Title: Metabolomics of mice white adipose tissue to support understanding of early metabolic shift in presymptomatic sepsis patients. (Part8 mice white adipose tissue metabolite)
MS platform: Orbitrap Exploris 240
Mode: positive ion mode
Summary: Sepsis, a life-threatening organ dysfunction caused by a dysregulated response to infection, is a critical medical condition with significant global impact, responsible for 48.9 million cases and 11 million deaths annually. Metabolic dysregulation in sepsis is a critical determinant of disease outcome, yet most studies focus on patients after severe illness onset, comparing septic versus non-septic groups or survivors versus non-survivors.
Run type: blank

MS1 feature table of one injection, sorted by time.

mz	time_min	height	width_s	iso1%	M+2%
254.139	6.50	3.2e4	66	-	-
145.086	6.50	3.0e4	31	-	-
198.112	6.50	2.9e4	19	-	-
253.128	6.50	2.5e4	6	-	-
218.139	6.51	8.0e4	4	-	-
635.959	6.51	6.2e4	3	-	-
216.085	6.51	4.4e4	172	-	-
136.990	6.51	4.3e4	76	-	-
665.289	6.52	3.1e5	3	82	-
191.128	6.52	6.5e4	7	-	-
230.890	6.52	3.4e4	47	-	-
185.128	6.52	3.0e4	17	-	-
177.139	6.52	2.5e4	6	-	-
446.260	6.53	4.4e5	3	22	-
314.217	6.53	1.6e5	3	-	-
297.191	6.53	1.5e5	3	-	-
160.133	6.53	1.1e5	4	-	-
182.116	6.53	6.7e4	7	-	-
191.154	6.53	3.6e4	21	-	-
124.039	6.53	3.3e4	60	-	-
241.105	6.53	3.3e4	13	-	-
290.160	6.53	3.0e4	3	-	-
200.184	6.53	2.7e4	17	-	-
80.948	6.53	2.4e4	8	-	-
418.265	6.55	1.8e5	3	-	-
217.107	6.55	9.2e4	4	-	-
157.086	6.55	6.3e4	9	-	-
506.317	6.55	5.7e4	3	-	-
138.055	6.55	2.9e4	8	-	-
163.075	6.55	2.9e4	9	-	-
195.088	6.56	2.0e5	3	-	-
213.073	6.56	1.2e5	3	-	-
197.081	6.56	7.3e4	3	-	-
148.097	6.56	5.8e4	328	-	-
168.138	6.56	4.4e4	11	-	-
504.265	6.57	1.4e5	3	-	-
342.212	6.57	4.5e4	4	-	-
170.154	6.57	2.5e4	4	-	-
355.288	6.57	2.4e4	63	-	-
223.154	6.58	2.3e5	10	-	-
98.060	6.58	3.2e4	70	-	-
386.135	6.59	4.2e5	4	37	-
772.437	6.59	9.9e4	4	74	-
769.266	6.59	7.5e4	3	-	-
155.118	6.59	4.9e4	11	-	-
376.820	6.59	3.2e4	65	-	-
184.097	6.59	2.6e4	8	-	-
300.290	6.59	2.5e4	21	-	-
372.223	6.60	2.1e5	3	-	-
177.091	6.60	1.0e5	4	-	-
774.215	6.60	4.5e4	4	-	-
267.120	6.60	3.4e4	14	-	-
195.101	6.60	3.0e4	7	-	-
490.286	6.62	3.7e5	4	22	-
225.160	6.62	2.6e5	3	-	-
782.219	6.62	1.1e5	4	-	-
782.106	6.62	1.1e5	5	71	-
772.325	6.62	7.1e4	6	79	-
781.995	6.62	7.1e4	4	120	-
312.165	6.62	6.8e4	3	-	-
115.039	6.62	2.4e4	6	-	-
187.097	6.63	1.7e5	6	-	-
183.101	6.63	1.2e5	4	-	-
111.080	6.63	1.2e5	41	-	-
363.249	6.63	1.1e5	3	-	-
168.066	6.63	8.5e4	5	-	-
151.075	6.63	5.3e4	10	-	-
209.078	6.63	5.1e4	13	-	-
245.137	6.63	4.0e4	6	-	-
879.869	6.63	3.9e4	3	-	-
260.149	6.63	2.6e4	6	-	-
462.291	6.64	1.3e5	4	-	-
314.175	6.64	1.1e5	3	-	-
548.291	6.64	9.6e4	3	-	-
136.076	6.64	7.4e4	5	-	-
75.100	6.64	3.1e4	54	-	-
294.920	6.64	3.0e4	7	-	-
124.039	6.64	2.9e4	4	-	-
600.697	6.64	2.9e4	9	-	-
262.165	6.65	3.5e5	3	-	-
334.223	6.65	3.3e5	3	18	-
358.244	6.65	1.2e5	3	-	-
236.072	6.65	7.5e4	58	-	-
284.147	6.65	6.2e4	3	-	-
230.139	6.65	3.2e4	10	-	-
70.048	6.65	2.9e4	10	-	-
142.165	6.65	2.4e4	12	-	-
212.118	6.66	1.5e5	3	-	-
350.254	6.66	1.3e5	4	-	-
142.123	6.66	1.3e5	4	-	-
244.154	6.66	7.5e4	6	-	-
90.055	6.66	4.8e4	76	-	-
198.160	6.67	2.9e5	3	-	-
534.312	6.67	2.9e5	3	-	-
160.133	6.67	1.7e5	3	-	-
213.160	6.67	8.7e4	41	-	-
162.055	6.67	3.8e4	5	-	-
199.126	6.69	1.6e5	22	-	-
253.116	6.69	1.4e5	3	-	-
186.112	6.69	1.3e5	4	-	-
208.133	6.69	9.4e4	6	-	-
114.066	6.69	6.9e4	78	-	-
231.134	6.69	5.8e4	5	-	-
153.139	6.69	3.7e4	3	-	-
386.239	6.69	3.6e4	3	-	-
416.249	6.70	2.4e5	3	-	-
267.180	6.71	3.5e5	4	-	-
183.101	6.71	2.1e5	6	-	-
165.091	6.71	2.0e5	5	-	-
506.317	6.71	1.1e5	3	-	-
144.102	6.71	5.5e4	63	-	-
253.068	6.71	5.5e4	22	-	-
103.050	6.71	5.5e4	79	-	-
98.079	6.71	4.4e4	23	-	-
284.207	6.71	3.9e4	3	-	-
241.038	6.71	3.8e4	5	-	-
170.021	6.71	3.7e4	3	-	-
180.102	6.71	3.6e4	10	-	-
110.060	6.71	3.0e4	70	-	-
241.105	6.71	2.9e4	3	-	-
148.039	6.72	1.3e5	5	-	-
149.117	6.72	7.7e4	3	-	-
356.192	6.72	6.8e4	3	-	-
104.071	6.72	6.1e4	170	-	-
131.070	6.72	5.9e4	80	-	-
149.096	6.72	5.1e4	11	-	-
229.106	6.72	4.2e4	10	-	-
150.112	6.72	4.2e4	63	-	-
130.050	6.72	3.5e4	72	-	-
158.154	6.72	3.5e4	71	-	-
253.105	6.72	3.3e4	9	-	-
200.165	6.72	3.1e4	8	-	-
156.138	6.72	2.8e4	9	-	-
73.065	6.73	2.1e5	7	-	-
129.091	6.73	1.2e5	3	-	-
83.085	6.73	7.3e4	18	-	-
99.080	6.73	6.9e4	25	-	-
139.112	6.73	6.6e4	12	-	-
207.099	6.73	6.4e4	11	-	-
121.101	6.73	6.3e4	11	-	-
248.113	6.73	6.1e4	19	-	-
168.110	6.73	4.2e4	3	-	-
317.121	6.73	3.7e4	5	-	-
332.860	6.73	3.3e4	30	-	-
306.191	6.74	4.1e5	3	-	-
578.338	6.74	1.8e5	3	-	-
227.022	6.74	1.2e5	7	-	-
106.086	6.74	4.1e4	55	-	-
123.117	6.75	3.3e5	3	-	-
209.115	6.75	2.9e5	3	-	-
107.085	6.75	2.4e5	11	-	-
143.107	6.75	2.2e5	24	-	-
194.025	6.75	1.3e5	4	-	-
151.112	6.75	1.3e5	6	-	-
271.115	6.75	7.9e4	5	-	-
331.079	6.75	6.7e4	5	-	-
199.169	6.75	5.4e4	48	-	-
113.071	6.75	4.3e4	79	-	-
310.150	6.77	3.9e5	5	13	-
460.275	6.77	2.7e5	3	-	-
223.094	6.77	6.9e4	14	-	-
253.141	6.77	6.1e4	9	-	-
293.123	6.78	2.7e5	4	-	-
324.165	6.78	8.8e4	5	-	-
267.925	6.78	5.2e4	32	-	-
102.055	6.78	5.1e4	168	-	-
161.096	6.78	4.1e4	33	-	-
88.039	6.78	4.1e4	80	-	-
224.956	6.78	3.3e4	35	-	-
402.270	6.79	1.2e5	6	-	-
622.365	6.79	9.9e4	3	-	-
72.044	6.79	7.3e4	80	-	-
88.112	6.79	6.4e4	43	-	-
181.122	6.79	6.3e4	12	-	-
70.065	6.79	5.3e4	79	-	-
163.112	6.79	4.8e4	12	-	-
308.936	6.79	4.5e4	68	-	-
98.096	6.79	4.0e4	34	-	-
215.125	6.80	3.2e5	6	-	-
117.091	6.80	2.2e5	11	-	-
139.123	6.80	8.0e4	3	-	-
129.052	6.80	5.7e4	27	-	-
91.054	6.80	4.9e4	3	-	-
155.070	6.80	3.6e4	43	-	-
188.093	6.81	2.4e5	4	-	-
88.022	6.81	2.1e5	4	-	-
328.233	6.81	1.6e5	5	-	-
311.206	6.81	1.5e5	5	-	-
127.075	6.81	1.2e5	40	-	-
131.052	6.82	9.9e4	3	-	-
283.152	6.82	5.6e4	5	-	-
198.149	6.82	4.8e4	4	-	-
111.055	6.82	4.7e4	78	-	-
192.102	6.82	4.3e4	5	-	-
163.039	6.82	3.8e4	3	-	-
304.696	6.83	2.1e5	3	-	-
504.302	6.83	1.9e5	3	-	-
296.183	6.83	1.7e5	3	-	-
350.217	6.83	1.7e5	3	-	-
342.212	6.83	1.0e5	3	-	-
143.070	6.83	6.4e4	16	-	-
125.032	6.83	5.3e4	46	-	-
181.086	6.83	4.0e4	4	-	-
83.049	6.83	3.8e4	3	-	-
153.091	6.84	3.3e5	5	-	-
152.107	6.84	3.0e5	3	-	-
125.096	6.84	2.4e5	20	-	-
202.144	6.84	2.3e5	4	-	-
135.080	6.84	2.0e5	3	-	-
142.123	6.84	1.9e5	3	-	-
203.128	6.84	1.1e5	3	-	-
97.101	6.84	8.2e4	5	-	-
184.133	6.84	8.1e4	17	-	-
182.118	6.84	7.7e4	5	-	-
213.112	6.84	6.8e4	15	-	-
378.813	6.84	5.8e4	49	-	-
134.959	6.84	4.3e4	47	-	-
274.165	6.84	3.9e4	3	-	-
158.154	6.84	3.5e4	4	-	-
232.154	6.85	3.2e5	3	-	-
214.144	6.85	2.0e5	3	-	-
154.123	6.85	1.3e5	5	-	-
229.143	6.85	9.4e4	4	-	-
254.137	6.85	5.0e4	3	-	-
151.075	6.85	4.7e4	5	-	-
239.126	6.85	4.7e4	21	-	-
98.079	6.85	4.5e4	5	-	-
446.296	6.87	8.7e4	6	-	-
248.900	6.87	7.2e4	79	-	-
111.044	6.87	7.2e4	6	-	-
93.070	6.87	6.0e4	17	-	-
168.919	6.87	5.8e4	27	-	-
141.000	6.87	5.4e4	79	-	-
109.101	6.88	4.2e5	5	-	-
186.149	6.88	1.6e5	7	-	-
187.133	6.88	1.5e5	6	-	-
210.089	6.88	1.1e5	3	-	-
287.148	6.88	9.9e4	3	-	-
67.054	6.88	7.1e4	4	-	-
119.086	6.88	6.5e4	9	-	-
372.259	6.89	1.8e5	4	-	-
116.986	6.90	1.4e5	83	-	-
140.107	6.91	4.3e5	3	-	-
283.105	6.91	2.9e5	3	-	-
237.170	6.91	1.3e5	9	-	-
255.232	6.91	8.3e4	342	-	-
173.081	6.92	1.7e5	3	-	-
690.382	6.92	9.1e4	4	-	-
680.850	6.93	1.5e5	5	-	-
298.163	6.94	2.3e5	3	-	-
258.170	6.94	1.2e5	3	-	-
109.065	6.94	1.1e5	32	-	-
294.179	6.95	4.1e5	3	-	-
370.736	6.95	3.8e5	2	37	-
272.197	6.95	2.9e5	3	-	-
740.464	6.95	2.7e5	3	-	-
87.044	6.95	1.5e5	25	-	-
416.285	6.95	1.2e5	3	-	-
102.128	6.95	1.0e5	92	-	-
115.075	6.96	3.8e5	3	-	-
182.190	6.96	3.0e5	3	-	-
199.180	6.96	2.8e5	7	-	-
83.060	6.96	1.0e5	87	-	-
298.877	6.96	8.2e4	48	-	-
216.100	6.96	8.2e4	3	-	-
198.149	6.96	7.8e4	7	-	-
453.344	6.98	3.8e5	3	-	-
933.464	6.98	2.2e5	3	-	-
151.075	6.98	8.4e4	5	-	-
933.346	6.99	2.1e5	3	-	-
933.524	6.99	2.0e5	3	-	-
392.749	6.99	2.0e5	3	-	-
281.196	6.99	1.5e5	6	-	-
115.037	6.99	1.1e5	66	-	-
826.934	7.00	3.7e5	3	-	-
827.102	7.00	1.8e5	3	-	-
763.171	7.00	1.7e5	3	-	-
763.633	7.00	1.4e5	3	-	-
452.278	7.00	1.3e5	3	-	-
277.128	7.01	3.8e5	3	-	-
763.403	7.01	3.6e5	3	-	-
195.099	7.01	3.5e5	3	-	-
763.326	7.01	3.3e5	3	-	-
826.768	7.01	3.2e5	3	-	-
252.207	7.01	3.0e5	3	-	-
299.110	7.01	2.6e5	2	-	-
826.851	7.01	2.5e5	3	79	-
763.480	7.01	2.2e5	2	-	-
902.019	7.01	2.1e5	3	-	-
426.212	7.01	2.1e5	3	-	-
826.684	7.01	2.0e5	3	112	-
902.109	7.01	1.7e5	3	-	-
901.929	7.01	1.5e5	3	-	-
240.121	7.01	1.4e5	3	-	-
901.838	7.01	1.2e5	3	-	-
197.078	7.01	9.6e4	4	-	-
460.312	7.01	8.2e4	3	-	-
155.070	7.01	7.3e4	5	-	-
352.161	7.01	6.5e4	3	-	-
227.212	7.02	3.2e5	3	-	-
294.215	7.02	2.1e5	3	-	-
157.086	7.02	1.3e5	5	-	-
117.070	7.02	9.7e4	3	-	-
139.075	7.02	8.8e4	20	-	-
175.096	7.02	8.6e4	3	-	-
135.102	7.02	5.3e4	5	-	-
308.936	7.02	5.1e4	9	-	-
209.041	7.03	2.0e5	3	-	-
116.107	7.03	1.9e5	5	-	-
156.102	7.03	5.7e4	8	-	-
251.126	7.03	5.6e4	5	-	-
252.159	7.03	4.9e4	8	-	-
212.176	7.04	3.9e5	3	-	-
266.223	7.04	2.7e5	3	-	-
99.044	7.04	1.4e5	26	-	-
143.118	7.04	1.1e5	3	-	-
231.159	7.04	9.0e4	5	-	-
249.170	7.04	8.1e4	5	-	-
159.102	7.04	6.3e4	5	-	-
131.118	7.04	4.6e4	6	-	-
135.080	7.04	4.5e4	6	-	-
158.118	7.05	2.1e5	5	-	-
213.110	7.05	1.6e5	4	-	-
271.115	7.05	9.2e4	8	-	-
111.117	7.05	7.6e4	7	-	-
181.085	7.05	7.0e4	5	-	-
83.049	7.05	5.4e4	4	-	-
141.091	7.06	2.3e5	18	-	-
617.328	7.06	1.4e5	3	-	-
228.159	7.06	1.1e5	3	-	-
325.222	7.06	8.3e4	5	-	-
342.249	7.06	8.2e4	6	-	-
221.138	7.06	8.2e4	4	-	-
69.070	7.06	8.0e4	19	-	-
71.049	7.06	5.7e4	7	-	-
175.036	7.06	4.8e4	7	-	-
243.122	7.08	5.9e4	5	-	-
134.959	7.08	5.8e4	9	-	-
121.954	7.08	4.0e4	5	-	-
769.335	7.09	2.9e5	5	-	-
339.228	7.09	1.7e5	3	-	-
253.142	7.09	7.6e4	9	-	-
218.139	7.09	5.4e4	3	-	-
288.922	7.09	4.3e4	5	-	-
769.243	7.10	2.5e5	5	-	-
769.060	7.10	2.3e5	4	-	-
769.151	7.10	2.2e5	3	-	-
845.966	7.10	2.1e5	7	-	-
846.067	7.10	1.9e5	6	-	-
769.424	7.10	1.9e5	6	45	-
845.765	7.10	1.6e5	3	96	-
769.516	7.10	9.9e4	6	-	-
255.121	7.10	6.2e4	7	-	-
146.118	7.10	5.7e4	8	-	-
366.865	7.10	4.4e4	5	-	-
245.138	7.11	3.3e5	3	-	-
846.167	7.11	1.7e5	4	-	-
285.131	7.11	1.7e5	3	-	-
207.099	7.11	1.4e5	4	-	-
386.275	7.11	1.1e5	5	-	-
819.050	7.11	6.6e4	3	-	-
127.112	7.11	5.7e4	5	-	-
142.123	7.11	5.5e4	5	-	-
845.866	7.12	2.0e5	5	-	-
343.136	7.12	1.7e5	3	-	-
229.107	7.12	1.2e5	5	-	-
311.110	7.12	1.1e5	3	-	-
460.780	7.12	8.2e4	41	-	-
444.808	7.12	6.9e4	11	-	-
306.155	7.13	2.4e5	4	-	-
184.133	7.13	2.1e5	3	-	-
770.518	7.13	1.3e5	4	-	-
454.767	7.13	6.0e4	15	-	-
301.162	7.14	3.2e5	3	-	-
277.141	7.14	3.1e5	3	-	-
269.136	7.14	3.0e5	4	-	-
128.107	7.14	2.1e5	5	-	-
199.133	7.14	1.1e5	13	-	-
131.961	7.14	1.0e5	84	-	-
90.091	7.14	9.5e4	19	-	-
419.316	7.14	8.7e4	17	-	-
146.081	7.14	8.5e4	20	-	-
450.825	7.14	8.2e4	16	-	-
123.092	7.14	7.7e4	16	-	-
98.096	7.14	7.3e4	15	-	-
149.096	7.14	7.0e4	16	-	-
380.191	7.15	1.4e5	3	-	-
113.096	7.15	1.2e5	23	-	-
430.301	7.15	1.1e5	3	-	-
208.132	7.15	1.1e5	5	-	-
119.085	7.15	1.0e5	11	-	-
246.170	7.15	9.8e4	7	-	-
72.044	7.15	8.6e4	19	-	-
88.112	7.15	8.2e4	20	-	-
131.070	7.15	7.7e4	16	-	-
300.202	7.15	7.4e4	17	-	-
89.071	7.15	7.3e4	18	-	-
287.149	7.15	7.3e4	19	-	-
241.141	7.17	4.3e5	4	-	-
169.122	7.17	3.5e5	6	-	-
